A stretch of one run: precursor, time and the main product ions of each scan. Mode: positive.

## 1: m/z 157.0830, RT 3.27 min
90.9769 41
96.0557 37
111.1136 30
122.9758 61
130.0206 36
136.0555 38
145.0793 41
146.0267 39
157.0834 100

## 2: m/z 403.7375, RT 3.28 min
89.0558 64
91.0660 55
125.0323 83
133.0850 55
144.0753 38
149.0693 21
155.0952 50
166.0916 64
167.1040 16
177.1160 70
190.1221 72
205.0047 39
214.9192 39
221.1393 96
227.0885 45
232.1252 46
239.1254 31
243.1510 73
247.1007 47
254.1377 100
261.1354 40
284.1041 45
288.9195 43
304.1211 68
351.1960 60
352.2026 45
357.0920 39
357.1521 26
362.9462 37
373.2097 48
379.3372 33
384.2511 50
392.7462 51
395.2239 53
396.2129 47
402.1709 31

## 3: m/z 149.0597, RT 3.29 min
89.9539 67
112.0018 98
149.0572 100

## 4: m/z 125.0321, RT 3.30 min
88.0241 38
106.9619 35
113.0435 18
125.0323 100

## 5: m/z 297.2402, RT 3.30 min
121.1001 51
139.1499 100
159.0091 76
187.9382 46
198.1882 58
216.9876 57
221.1039 74
225.0887 39
257.2450 57
258.2585 58
263.1696 60
271.0747 64
275.1519 53
279.0436 61

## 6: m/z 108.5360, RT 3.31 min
87.0031 100
90.9465 78
96.0108 72
98.0061 14
99.0163 76

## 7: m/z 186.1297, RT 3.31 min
116.9705 64
125.9855 49
127.0858 87
139.0421 100
142.0565 82
143.9584 91
163.1139 64

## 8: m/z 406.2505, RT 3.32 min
89.0595 100
134.0869 39
146.0915 36
159.0818 36
169.1171 53
177.1048 44
179.0441 31
182.9677 30
223.0918 45
241.9589 14
244.7376 22
257.1447 31
267.9709 51
268.3094 5
301.0434 48
322.9876 49
329.9055 25
350.8533 26
353.2181 40
354.2052 54
361.2515 24
386.1005 51
404.0668 34

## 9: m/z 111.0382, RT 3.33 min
77.9959 46
79.0157 51
82.9985 41
87.0023 53
87.0680 17
88.0193 81
96.0056 87
98.0179 46
99.0135 100
106.0325 39

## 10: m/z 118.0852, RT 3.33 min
85.4175 18
97.9883 18
118.0851 100

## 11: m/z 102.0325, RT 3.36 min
79.0180 82
88.0216 100
88.1155 16
97.0264 89
100.0342 54

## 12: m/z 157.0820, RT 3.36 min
95.0489 42
128.9526 50
135.0253 70
138.0265 72
157.0794 100

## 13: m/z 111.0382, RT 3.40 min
79.0179 100
90.0029 70

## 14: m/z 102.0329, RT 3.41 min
79.0185 100
79.0723 8
83.0094 33
88.0073 37
88.0210 67
97.0304 42

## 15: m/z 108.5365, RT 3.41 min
89.5057 56
98.5129 100

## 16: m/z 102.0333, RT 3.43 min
79.0175 63
88.0214 100
91.0223 58
97.0284 54
100.0337 46

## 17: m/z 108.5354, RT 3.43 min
87.0049 53
89.5037 100
98.5114 63
100.5095 46

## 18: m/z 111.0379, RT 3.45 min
79.0140 26
86.9994 9
88.0213 79
97.0280 78
99.0124 100
99.8886 6
100.0318 44
102.9175 30
111.0416 37

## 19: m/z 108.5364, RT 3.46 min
98.5084 100
98.5209 34

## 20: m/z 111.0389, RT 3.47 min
79.0172 86
86.9994 66
96.0089 100
97.0275 88
99.0133 69

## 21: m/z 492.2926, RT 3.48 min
89.0609 72
117.0910 45
133.0841 100
164.9191 33
166.0879 58
179.1240 60
210.1258 48
221.1335 41
232.1252 44
237.0641 40
251.0793 53
254.1410 41
267.0280 44
285.1238 45
295.0101 52
305.9823 32
314.9248 39
325.2282 41
331.2095 41
334.4092 35
337.2253 32
353.2182 34
386.6907 32
393.2074 44
406.8531 56
421.4333 38
431.1694 34
433.0455 37
433.2524 40
463.2971 44
473.2914 47
478.1600 67
483.3078 79
483.7888 68
484.2436 47
484.7862 36

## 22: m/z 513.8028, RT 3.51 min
87.0458 39
89.0718 63
133.0892 88
134.0892 55
168.1052 69
177.1060 100
187.1977 40
188.1083 65
199.1298 60
215.9932 47
221.1386 72
232.1283 54
248.9480 55
254.1473 79
265.1569 68
285.0970 54
317.1903 45
320.1749 57
331.2068 51
381.1128 95
393.2429 67
455.1177 85
459.2835 55
467.9601 45
470.9624 55
494.2870 56
502.8229 41
503.3000 43
505.2885 59
505.7828 53
511.8141 59

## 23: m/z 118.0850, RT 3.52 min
115.8680 7
118.0870 100

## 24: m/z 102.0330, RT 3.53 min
79.0153 36
84.9551 27
88.0223 100

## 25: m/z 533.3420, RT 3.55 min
87.0569 46
115.0712 52
118.1302 47
124.0761 61
133.0838 75
166.0521 36
177.1123 52
221.1365 53
232.1192 47
234.9567 42
243.1497 52
274.1899 61
296.2030 37
305.1483 36
310.0295 38
317.7003 60
368.1651 32
391.1877 44
396.4862 51
415.9255 31
422.1069 45
472.1150 31
483.0762 45
483.2860 64
507.4877 56
516.3080 43
516.4977 42
524.8250 43
525.3251 100
525.8378 47
526.3576 31
527.2927 45
527.3053 42
527.7953 45
528.9789 32
533.3481 33

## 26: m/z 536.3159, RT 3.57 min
95.0103 49
108.1206 35
133.0863 92
157.0473 38
177.1109 100
184.9794 51
199.1241 50
243.1541 70
254.1346 61
255.1117 32
255.1498 53
265.1698 46
274.1668 54
283.0296 67
289.0446 51
313.2020 46
318.9204 40
332.3728 36
336.0217 43
357.0207 34
361.7240 46
405.2387 50
434.0721 34
449.7811 33
452.8092 51
458.7936 70
460.3620 47
477.2475 31
516.3305 57
516.8366 38
524.8372 41
525.8331 41
526.3393 46
527.2955 57
527.8016 58
528.3069 41

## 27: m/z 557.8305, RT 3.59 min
89.0568 36
102.0662 42
131.0699 43
133.0872 57
176.1035 42
177.1102 84
188.0991 41
197.0285 39
208.1363 41
219.1189 42
221.1374 60
230.1546 42
235.0969 40
236.1344 43
247.0914 46
298.1701 49
317.7038 41
318.1788 39
318.7109 39
361.0512 52
373.2058 51
421.8455 35
489.2742 42
494.2957 46
503.3088 42
505.3133 35
524.7559 36
527.4800 36
538.3289 100
538.8226 40
547.3288 45
548.5663 36
550.3511 40
555.3548 45
555.8447 38
557.8378 61

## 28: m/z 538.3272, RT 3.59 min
90.0595 23
102.0652 25
117.0910 34
124.0858 38
127.0208 16
133.0415 23
133.0853 100
146.0915 22
155.0952 56
156.0995 34
177.1097 25
178.1143 26
183.1614 26
221.1395 28
223.1483 24
235.1152 23
243.1516 22
283.1700 15
286.1687 25
287.1785 25
312.1684 19
313.1421 25
319.1902 29
327.2281 15
337.0975 16
342.0173 15
428.2639 19
441.2712 17
446.5320 24
495.3260 23
498.4946 31
507.4965 17
513.0831 23
516.5066 20
523.2787 38
538.3280 18

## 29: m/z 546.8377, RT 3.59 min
89.0589 37
102.0682 40
102.9760 36
107.0668 28
111.0717 65
115.9579 26
133.0856 74
134.1145 36
144.0705 36
146.0939 36
175.0919 28
177.1088 100
188.1018 41
198.9250 36
204.9592 38
221.1364 35
265.1730 28
274.1701 27
300.9124 32
327.1958 32
342.1828 37
347.0320 31
353.2107 26
361.2288 26
416.7732 29
423.1122 24
431.9498 31
436.6729 31
464.1617 33
466.2155 27
469.0788 24
470.9795 34
485.0881 29
526.9871 42
538.8272 32
546.8340 62

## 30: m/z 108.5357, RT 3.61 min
87.0105 100
89.9596 64
90.9484 98
99.0045 45

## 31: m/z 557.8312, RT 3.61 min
87.8638 45
89.0666 59
115.0712 53
124.0809 59
133.0843 100
177.1102 66
199.1326 40
210.1201 41
221.1359 65
232.9286 35
245.9740 52
254.1347 32
265.1666 48
273.1671 52
324.7766 34
325.8846 73
328.2360 55
332.1265 34
351.1775 47
388.2169 36
456.1022 34
463.9006 48
483.3166 44
509.9853 53
516.1364 34
519.1805 51
527.7953 33
532.9643 47
536.0115 35
538.8135 59
539.3259 46
549.2931 46
549.8058 58
555.3540 45
555.8402 46
557.8246 32

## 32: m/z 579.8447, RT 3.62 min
89.0595 35
102.0693 40
133.0851 87
135.1064 29
144.0764 38
159.0042 29
164.1075 40
168.9621 34
177.1109 100
191.0141 28
196.9783 38
221.1408 27
243.1511 75
259.1699 27
265.1666 29
287.1819 35
356.9081 40
385.0077 37
395.2007 25
456.9900 32
524.8399 37
560.3818 28
560.8430 26
564.3513 25
568.8455 30
568.8812 27
569.3495 26
569.8464 25
571.3281 51
571.8238 37
572.3467 34
573.3411 27
577.3608 70
577.8743 34
579.8463 93

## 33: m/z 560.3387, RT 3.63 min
89.0612 53
98.8740 42
102.0682 38
117.0889 30
133.0830 32
133.9189 27
134.0938 34
135.1017 38
155.1002 45
161.1169 35
175.0946 29
177.1091 100
199.1242 93
219.1219 27
221.1446 30
239.1579 45
243.1483 37
263.1472 30
265.1569 43
276.1521 45
283.1668 28
283.2002 35
287.1819 31
327.1923 29
355.9548 31
392.2146 41
413.9089 30
484.2874 30
485.2917 27
485.8066 28
510.0167 29
516.1951 31
525.2225 33
537.0245 35
549.3163 31
560.3425 61

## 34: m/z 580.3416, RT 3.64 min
89.0638 50
133.0832 43
175.0973 54
177.1169 72
199.1232 100
210.1114 52
221.1394 36
230.1516 57
243.1523 68
276.1455 44
287.1718 47
289.1731 38
296.1859 34
303.1859 37
324.2216 36
330.1296 36
342.1130 57
351.1961 34
360.2435 34
417.1631 37
423.2391 45
441.3131 34
444.7737 35
489.3052 35
502.8408 38
503.3045 37
539.1274 43
540.9939 42
560.3510 42
561.3328 36
561.5165 34
571.3375 71
572.3253 54
577.3658 49
577.8674 48
580.3466 44

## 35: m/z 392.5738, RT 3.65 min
89.0605 35
133.0851 100
166.0854 38
168.1181 59
177.1075 56
188.1019 58
219.0690 36
232.1253 38
233.0652 44
248.8853 47
265.1551 31
275.0828 35
280.1673 38
330.1765 37
334.8602 25
345.1792 33
352.2065 32
372.2234 12

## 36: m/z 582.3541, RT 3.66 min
87.0406 30
89.0587 54
90.0633 28
97.9923 26
117.0846 21
131.0768 33
133.0846 100
145.1512 21
155.0953 34
155.9779 22
190.1195 21
199.1281 38
219.1190 21
221.1349 73
243.1542 34
245.1391 26
265.1641 28
303.0475 29
313.2126 32
333.1853 23
343.2023 21
360.9343 21
387.2070 27
398.2458 25
399.2722 33
421.2007 22
479.0125 28
487.8200 21
495.1758 24
523.2698 27
545.0242 28
572.3467 21
572.3800 23
573.3221 22
574.3555 28
579.8046 23

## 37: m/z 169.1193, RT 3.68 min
82.0252 4
109.0030 8
110.0057 10
111.0780 4
111.1162 14
121.0390 6
129.1312 23
131.0745 7
132.9682 8
139.0445 8
151.0077 7
151.0993 9
154.9666 9
166.2033 13
169.1200 100

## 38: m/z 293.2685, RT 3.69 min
88.0409 4
101.9156 6
111.0152 2
111.1162 100
111.1367 8
112.1184 12
129.1276 79
130.1299 6
131.1610 3
147.1363 4
148.1412 2
160.0638 7
162.0684 3
165.0289 4
174.0938 4
179.0681 4
184.1179 5
185.0795 4
185.1200 4
203.0823 3
221.0993 4
224.1563 3
246.9321 2
249.0955 2
255.0419 4
257.0874 3
257.2468 2
275.2675 6

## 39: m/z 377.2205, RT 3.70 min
82.9442 4
84.9601 11
100.0617 3
101.1044 3
111.1167 4
112.0755 5
167.0732 4
167.1298 5
169.1194 3
185.0850 7
189.1039 3
201.0730 3
203.0973 8
204.0950 3
207.1158 8
221.1074 8
231.0886 25
231.1850 6
232.0943 7
238.1581 3
249.0673 3
249.1010 100
249.1449 8
250.1032 14
251.0972 6
267.1114 28
268.1153 9
302.7084 4
303.2067 4
305.2422 4
312.1545 4
317.2250 4
317.2406 3
317.2512 4
318.2428 3
377.2206 17

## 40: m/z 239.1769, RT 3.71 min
84.9166 2
93.0449 2
99.0430 2
102.0492 8
104.0480 2
111.0544 7
117.0550 3
120.0622 7
120.0874 2
121.0236 2
125.0278 3
126.0595 10
129.0670 6
135.0669 7
143.0366 3
148.0975 2
157.1071 2
166.1111 8
166.2057 2
167.0730 3
175.1150 31
175.1658 2
175.2062 2
176.1141 2
183.1362 2
184.0971 4
184.1214 68
185.0145 2
185.0831 15
196.1286 2
201.1096 2
203.0957 10
220.0763 2
221.1051 8
233.7667 3
239.1761 100

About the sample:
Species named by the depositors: Homo sapiens
MS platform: maXis
Study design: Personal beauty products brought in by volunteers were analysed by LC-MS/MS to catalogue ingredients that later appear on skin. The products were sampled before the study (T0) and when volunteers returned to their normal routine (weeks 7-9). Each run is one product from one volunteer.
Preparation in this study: Products extracted in 50:50 ethanol/water, dried, resuspended with internal standards (fluconazole, amitriptyline); UPLC C18 column, maXis Q-TOF, positive ESI, data-dependent MS/MS, m/z 80-2000.
This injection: method: UPLC-Q-TOF maXis positive mode; material: personal beauty product
Study: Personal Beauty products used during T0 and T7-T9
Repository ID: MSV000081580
